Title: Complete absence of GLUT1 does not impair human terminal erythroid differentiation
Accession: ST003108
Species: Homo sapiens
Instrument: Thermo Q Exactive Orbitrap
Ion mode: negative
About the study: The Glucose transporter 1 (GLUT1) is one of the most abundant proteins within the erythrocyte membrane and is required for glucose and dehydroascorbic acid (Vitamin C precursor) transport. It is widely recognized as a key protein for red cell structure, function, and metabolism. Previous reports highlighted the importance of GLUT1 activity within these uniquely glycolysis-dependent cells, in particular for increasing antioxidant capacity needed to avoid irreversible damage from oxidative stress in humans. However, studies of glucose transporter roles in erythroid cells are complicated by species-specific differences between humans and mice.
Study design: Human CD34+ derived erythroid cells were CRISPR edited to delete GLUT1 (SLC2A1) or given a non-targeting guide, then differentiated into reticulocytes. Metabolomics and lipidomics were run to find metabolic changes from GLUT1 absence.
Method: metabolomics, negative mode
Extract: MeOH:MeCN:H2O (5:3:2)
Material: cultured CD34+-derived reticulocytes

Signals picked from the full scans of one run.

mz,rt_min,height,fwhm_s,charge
141.070,0.35,1.3e3,4,-
221.121,0.35,1.3e3,5,-
135.893,0.36,1.8e4,12,-
134.972,0.36,1.0e4,11,-
150.888,0.36,8.6e3,15,-
99.007,0.36,2.4e3,5,-
655.159,0.36,2.0e3,16,-
304.964,0.36,2.0e3,11,-
236.861,0.36,1.5e3,10,-
164.963,0.36,1.4e3,6,-
150.937,0.36,1.4e3,5,-
145.999,0.36,1.4e3,20,-
156.996,0.36,1.3e3,5,-
128.003,0.36,2.0e3,7,-
256.912,0.36,1.7e3,11,-
269.861,0.36,1.5e3,18,-
151.889,0.36,1.3e3,4,-
88.002,0.37,1.7e3,13,-
115.002,0.37,1.5e3,4,-
198.931,0.37,1.4e3,9,-
142.974,0.39,1.5e3,7,-
671.099,0.40,1.3e3,3,-
667.142,0.41,1.7e3,10,-
151.050,0.41,1.6e3,10,-
581.140,0.41,1.6e3,7,-
111.044,0.41,1.5e3,5,-
202.952,0.41,1.3e3,5,-
78.917,0.42,3.7e3,5,-
803.106,0.42,1.7e3,3,-
196.989,0.42,1.5e3,4,-
240.058,0.42,8.9e3,25,-
80.915,0.42,3.7e3,3,-
507.121,0.42,2.9e3,14,1
351.203,0.42,2.0e3,3,-
159.938,0.42,2.0e3,16,-
146.996,0.42,1.8e3,7,-
118.040,0.42,1.8e3,8,-
140.034,0.42,1.4e3,6,-
241.181,0.43,2.2e3,3,-
262.907,0.43,1.4e3,5,-
160.015,0.43,1.4e3,4,-
165.018,0.43,1.3e3,7,-
258.942,0.43,1.3e3,8,-
122.031,0.44,4.4e3,12,-
172.105,0.44,3.5e3,26,-
131.016,0.44,1.9e3,14,-
286.916,0.44,1.5e3,4,-
182.861,0.44,1.3e3,7,-
170.045,0.44,1.3e3,3,-
96.968,0.45,2.4e4,5,-
92.926,0.45,9.9e3,15,-
131.070,0.45,7.4e3,27,-
118.925,0.45,7.0e3,5,-
130.982,0.45,6.0e3,16,-
132.922,0.45,4.4e3,4,-
180.957,0.45,3.1e3,4,-
128.958,0.45,2.4e3,4,-
90.932,0.45,2.3e3,6,-
176.949,0.45,1.8e3,4,-
640.128,0.45,1.4e3,21,-
84.989,0.46,2.5e4,9,-
135.893,0.46,2.1e4,7,-
172.993,0.46,1.8e4,26,-
116.971,0.46,1.3e4,8,-
162.967,0.46,1.0e4,16,-
158.977,0.46,9.9e3,26,-
99.924,0.46,6.1e3,3,-
152.977,0.46,4.2e3,25,-
74.992,0.46,3.6e3,9,-
160.938,0.46,2.8e3,7,-
200.173,0.46,2.5e3,13,-
154.927,0.46,2.4e3,6,-
174.946,0.46,2.4e3,6,-
177.859,0.46,2.3e3,10,-
125.096,0.46,2.1e3,8,-
174.860,0.46,2.0e3,12,-
238.884,0.46,2.0e3,14,-
198.865,0.46,1.7e3,4,-
116.078,0.46,1.7e3,26,-
271.861,0.46,1.7e3,6,-
178.858,0.46,1.6e3,4,-
212.849,0.46,1.6e3,6,-
157.920,0.46,1.5e3,4,-
140.964,0.46,1.5e3,5,-
150.947,0.46,1.4e3,5,-
197.117,0.46,1.3e3,5,-
168.972,0.46,1.3e3,7,-
146.023,0.47,1.7e4,2,-
188.971,0.47,1.5e4,17,-
76.968,0.47,1.3e4,16,-
174.955,0.47,1.0e4,22,-
150.888,0.47,9.2e3,5,-
146.960,0.47,7.0e3,24,-
140.985,0.47,2.4e3,6,-
206.928,0.47,2.0e3,5,-
138.986,0.47,1.7e3,3,-
310.878,0.47,1.6e3,4,-
124.982,0.47,1.6e3,4,-
261.025,0.47,1.6e3,12,-
134.023,0.47,1.5e3,5,-
